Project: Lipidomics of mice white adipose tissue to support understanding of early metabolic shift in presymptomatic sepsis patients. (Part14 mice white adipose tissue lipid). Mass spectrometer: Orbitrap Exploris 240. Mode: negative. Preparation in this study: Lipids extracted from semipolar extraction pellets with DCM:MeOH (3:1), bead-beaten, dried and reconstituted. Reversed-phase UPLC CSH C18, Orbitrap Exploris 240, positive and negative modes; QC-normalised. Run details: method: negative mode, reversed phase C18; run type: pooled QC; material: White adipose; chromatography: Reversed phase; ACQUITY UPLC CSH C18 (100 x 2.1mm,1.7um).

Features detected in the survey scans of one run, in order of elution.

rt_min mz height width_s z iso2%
10.39 790.145 5.5e5 11 - -
10.39 749.134 3.8e5 10 - -
10.39 913.203 3.2e5 7 - -
10.40 462.117 1.0e6 10 - -
10.40 792.143 2.8e5 6 - -
10.41 1146.199 3.1e5 14 - -
10.42 889.197 1.0e6 9 1 78
10.42 789.144 8.2e5 12 - -
10.42 1166.121 6.3e5 24 - -
10.42 1164.121 6.3e5 15 - -
10.42 1137.247 5.1e5 12 - -
10.42 201.071 4.9e5 10 - -
10.42 672.100 4.3e5 6 - -
10.42 1168.118 3.9e5 19 - -
10.42 1057.244 3.6e5 4 - -
10.43 304.914 1.0e6 189 - -
10.43 507.121 1.0e6 8 1 28
10.43 203.074 7.0e5 10 - -
10.43 1079.171 6.4e5 16 - -
10.43 671.099 5.9e5 13 - -
10.43 1025.436 5.8e5 12 - -
10.43 818.591 5.7e5 9 1 -
10.43 1082.172 4.7e5 13 - -
10.43 372.901 3.9e5 18 - -
10.43 1030.143 3.5e5 8 - -
10.45 461.116 2.2e6 10 - -
10.45 299.044 1.1e6 10 - -
10.45 390.095 7.9e5 10 - -
10.45 1050.252 7.8e5 12 - -
10.45 1141.085 5.1e5 23 - -
10.45 1059.231 4.8e5 10 - -
10.45 1101.212 3.8e5 10 - -
10.45 1252.067 3.2e5 6 1 -
10.46 203.087 2.1e6 10 - -
10.46 1054.248 1.8e6 11 1 -
10.46 298.047 1.8e6 10 - -
10.46 834.526 1.7e6 7 1 -
10.46 1142.085 8.8e5 25 - -
10.46 804.197 7.8e5 9 - -
10.46 791.143 6.1e5 9 - -
